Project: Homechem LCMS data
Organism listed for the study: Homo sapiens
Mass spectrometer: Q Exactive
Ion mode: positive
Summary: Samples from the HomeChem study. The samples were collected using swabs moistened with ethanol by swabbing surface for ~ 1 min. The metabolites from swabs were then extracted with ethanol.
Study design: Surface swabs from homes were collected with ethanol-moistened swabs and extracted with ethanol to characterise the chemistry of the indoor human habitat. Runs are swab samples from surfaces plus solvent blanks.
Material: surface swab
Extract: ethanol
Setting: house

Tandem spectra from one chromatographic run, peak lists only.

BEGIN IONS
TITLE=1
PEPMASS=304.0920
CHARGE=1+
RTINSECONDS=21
98.0600 605
99.0438 594
99.0635 442
106.8839 300
116.0704 535
140.0705 363
158.9962 329
169.0438 410
174.9907 442
176.0703 383
182.0328 327
185.0925 999
188.0917 649
191.0387 754
203.9088 362
214.0597 886
219.0186 542
251.1103 420
258.1334 950
292.0528 347
END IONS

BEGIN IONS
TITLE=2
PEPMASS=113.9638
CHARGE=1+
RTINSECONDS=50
90.9478 999
91.0574 13
97.0650 11
108.9583 194
113.9637 436
END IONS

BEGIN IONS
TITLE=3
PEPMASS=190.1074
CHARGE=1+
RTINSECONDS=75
162.0551 999
END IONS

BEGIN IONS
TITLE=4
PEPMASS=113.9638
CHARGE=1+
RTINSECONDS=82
79.0546 10
90.9478 999
91.0574 21
108.9583 202
113.9638 402
END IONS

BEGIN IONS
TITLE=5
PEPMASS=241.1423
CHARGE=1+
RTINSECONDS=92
93.0701 60
95.0491 79
95.0859 46
99.0442 122
107.0857 59
121.0650 46
121.1017 49
149.0966 76
149.8569 48
163.0749 62
177.0906 47
181.0858 116
195.1013 64
223.0963 153
223.1314 62
241.1413 999
END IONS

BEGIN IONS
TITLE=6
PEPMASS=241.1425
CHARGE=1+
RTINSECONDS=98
95.0493 101
97.0647 56
99.0440 107
123.0804 59
135.0807 62
139.0759 62
177.0917 92
181.0862 95
205.0839 59
205.1228 62
223.0959 75
241.1413 999
END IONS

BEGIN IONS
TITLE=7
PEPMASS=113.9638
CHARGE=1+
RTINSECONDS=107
86.0601 11
90.9478 999
91.0575 17
108.9583 214
113.9638 408
END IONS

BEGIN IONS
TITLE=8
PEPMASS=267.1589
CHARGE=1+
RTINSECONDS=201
81.0700 111
83.0494 106
85.0649 102
93.0698 114
95.0492 128
95.0855 130
97.0649 136
99.0441 162
99.0804 107
101.0599 103
105.0698 108
107.0854 185
109.0648 194
111.0804 119
119.0854 113
121.0647 113
121.1011 179
123.0807 203
125.0960 138
127.0752 98
135.0801 109
145.1014 153
147.1168 94
149.0965 148
151.0755 161
151.1116 105
163.1114 111
167.1065 114
181.0858 105
189.1271 142
191.1068 133
207.1384 93
209.1172 241
231.1385 191
249.1476 207
267.1569 999
END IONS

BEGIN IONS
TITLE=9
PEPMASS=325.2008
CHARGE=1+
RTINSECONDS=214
81.0697 79
83.0492 42
91.0542 42
93.0696 93
95.0492 99
95.0855 58
97.0646 80
99.0440 117
105.0697 52
107.0853 93
109.0650 123
109.1010 63
111.0802 54
119.0854 71
121.1011 55
123.0805 103
125.0592 56
125.0960 93
127.1117 121
133.1008 60
135.0803 77
137.0591 50
145.1008 55
149.0959 63
151.0749 42
161.0957 74
163.1114 52
165.0905 52
179.1062 42
181.0489 77
209.1151 130
239.1267 61
251.1613 74
289.1790 69
307.1890 95
325.1980 999
END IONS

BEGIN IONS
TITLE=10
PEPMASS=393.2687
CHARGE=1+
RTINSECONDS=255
79.0544 314
81.0701 410
85.0650 333
93.0698 656
95.0490 313
95.0854 342
97.0646 301
99.0439 634
105.0697 296
107.0856 756
109.0648 577
111.0805 357
119.0855 511
121.1011 489
123.0805 781
125.0962 678
127.0760 275
127.1117 522
133.1011 534
135.0805 569
137.0962 319
139.0756 367
145.1011 438
147.1167 503
149.0963 627
159.1168 354
161.0960 328
163.1114 603
165.0911 404
165.1277 325
189.1272 418
205.1225 489
223.1330 288
375.2144 440
375.2536 406
393.2641 999
END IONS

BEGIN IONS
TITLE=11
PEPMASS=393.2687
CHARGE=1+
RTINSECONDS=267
81.0699 287
83.0493 514
93.0698 551
95.0491 386
95.0856 490
99.0441 665
99.0803 270
105.0696 333
107.0856 558
109.0649 641
109.1013 377
111.0805 270
119.0857 354
121.1013 389
123.0804 517
125.0962 719
127.0754 277
127.1119 645
131.0854 304
135.0803 549
137.0959 435
139.0751 335
145.1010 530
147.1169 293
149.0961 534
151.1120 309
155.1065 404
159.1168 445
163.1117 455
187.1120 351
205.1225 656
223.1322 307
233.1152 714
357.2418 377
375.2560 593
393.2641 999
END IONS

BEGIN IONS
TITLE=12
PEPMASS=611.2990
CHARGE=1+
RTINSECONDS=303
81.0703 53
93.0698 52
95.0853 61
107.0857 61
121.1280 39
125.0961 80
189.1117 52
197.0777 80
211.0937 124
227.1271 65
423.1956 115
611.2988 999
END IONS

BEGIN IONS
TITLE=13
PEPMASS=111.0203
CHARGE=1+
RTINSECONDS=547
87.0540 21
88.0044 999
93.0703 31
97.0097 500
END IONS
